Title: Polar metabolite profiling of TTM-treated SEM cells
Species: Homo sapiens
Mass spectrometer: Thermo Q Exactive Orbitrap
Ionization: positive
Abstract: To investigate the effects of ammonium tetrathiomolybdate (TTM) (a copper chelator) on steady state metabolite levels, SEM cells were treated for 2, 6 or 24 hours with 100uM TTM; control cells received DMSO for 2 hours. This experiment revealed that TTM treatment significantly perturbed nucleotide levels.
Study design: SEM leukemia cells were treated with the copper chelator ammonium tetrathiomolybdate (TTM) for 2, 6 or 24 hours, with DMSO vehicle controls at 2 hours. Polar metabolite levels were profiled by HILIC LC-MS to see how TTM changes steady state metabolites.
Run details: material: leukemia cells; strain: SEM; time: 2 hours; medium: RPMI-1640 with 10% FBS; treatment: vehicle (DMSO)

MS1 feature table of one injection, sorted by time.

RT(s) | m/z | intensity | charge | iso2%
539 | 73.790 | 2.2e5 | - | -
539 | 231.062 | 2.1e5 | - | -
539 | 789.133 | 1.7e5 | - | -
539 | 73.789 | 1.7e5 | - | -
539 | 248.035 | 1.6e5 | - | -
539 | 313.144 | 1.5e5 | - | -
539 | 103.059 | 1.5e5 | - | -
539 | 428.038 | 1.4e5 | - | -
539 | 137.035 | 1.3e5 | - | -
539 | 171.049 | 1.2e5 | - | -
540 | 368.119 | 5.8e5 | - | -
540 | 183.041 | 5.3e5 | - | -
540 | 366.059 | 3.2e5 | - | -
540 | 153.030 | 2.7e5 | - | -
540 | 542.070 | 2.3e5 | - | -
540 | 358.165 | 2.1e5 | - | -
540 | 295.114 | 1.7e5 | - | -
540 | 127.021 | 1.4e5 | - | -
540 | 394.354 | 1.2e5 | - | -
540 | 207.125 | 1.1e5 | - | -
542 | 332.563 | 7.1e5 | - | -
542 | 315.072 | 6.8e5 | - | -
542 | 167.049 | 3.0e5 | - | -
542 | 522.122 | 2.4e5 | - | -
542 | 497.163 | 2.0e5 | - | -
542 | 108.012 | 1.9e5 | - | -
542 | 458.102 | 1.5e5 | - | -
542 | 128.026 | 1.3e5 | - | -
542 | 277.056 | 1.0e5 | - | -
542 | 152.035 | 9.3e4 | - | -
543 | 85.048 | 3.8e5 | - | -
543 | 251.037 | 2.1e5 | - | -
543 | 85.029 | 1.7e5 | - | -
543 | 303.091 | 1.2e5 | - | -
543 | 165.030 | 1.1e5 | - | -
544 | 344.076 | 3.2e5 | - | -
544 | 225.054 | 2.6e5 | - | -
544 | 295.212 | 1.7e5 | - | -
544 | 191.041 | 1.6e5 | - | -
544 | 130.040 | 1.5e5 | - | -
544 | 301.115 | 1.4e5 | - | -
544 | 357.082 | 1.4e5 | - | -
544 | 416.003 | 1.0e5 | - | -
545 | 128.018 | 8.8e5 | - | -
545 | 131.047 | 4.6e5 | - | -
545 | 127.026 | 3.6e5 | - | -
545 | 147.066 | 2.3e5 | - | -
545 | 536.167 | 1.1e5 | - | -
545 | 226.160 | 1.0e5 | - | -
546 | 147.085 | 3.8e5 | - | -
546 | 155.046 | 2.6e5 | - | -
546 | 151.097 | 2.5e5 | - | -
546 | 293.146 | 2.2e5 | - | -
546 | 169.986 | 2.1e5 | - | -
546 | 151.048 | 1.9e5 | - | -
546 | 398.167 | 1.9e5 | - | -
546 | 131.056 | 1.8e5 | - | -
546 | 331.003 | 1.5e5 | - | -
546 | 480.084 | 1.5e5 | - | -
546 | 125.108 | 1.1e5 | - | -
546 | 126.103 | 1.1e5 | - | -
546 | 185.033 | 1.1e5 | - | -
546 | 176.140 | 1.0e5 | - | -
546 | 199.181 | 9.9e4 | - | -
547 | 147.092 | 1.7e5 | - | -
547 | 193.061 | 1.1e5 | - | -
547 | 428.083 | 9.7e4 | - | -
549 | 130.056 | 6.2e5 | - | -
549 | 250.112 | 5.4e5 | - | -
549 | 144.175 | 2.1e5 | - | -
549 | 502.067 | 1.6e5 | - | -
549 | 136.022 | 1.5e5 | - | -
549 | 339.072 | 1.4e5 | - | -
549 | 268.082 | 1.4e5 | - | -
549 | 168.158 | 1.1e5 | - | -
550 | 473.121 | 5.8e5 | 1 | -
550 | 296.132 | 1.7e5 | - | -
550 | 238.072 | 1.4e5 | - | -
550 | 482.406 | 1.3e5 | - | -
550 | 158.045 | 1.2e5 | - | -
550 | 413.023 | 1.2e5 | - | -
551 | 116.035 | 8.1e5 | - | -
551 | 316.103 | 7.0e5 | 1 | -
551 | 393.104 | 3.6e5 | - | -
551 | 307.114 | 1.3e5 | - | -
551 | 177.025 | 1.2e5 | - | -
551 | 73.076 | 1.1e5 | - | -
552 | 87.056 | 9.6e5 | - | -
552 | 285.070 | 2.1e5 | - | -
552 | 74.024 | 1.5e5 | - | -
552 | 277.056 | 1.5e5 | - | -
552 | 170.118 | 1.5e5 | - | -
552 | 513.158 | 1.4e5 | - | -
552 | 349.125 | 1.3e5 | - | -
553 | 245.077 | 5.3e5 | - | -
553 | 155.043 | 4.5e5 | - | -
553 | 361.184 | 3.4e5 | - | -
553 | 347.059 | 2.5e5 | - | -
553 | 155.107 | 1.5e5 | - | -
553 | 227.067 | 1.4e5 | - | -
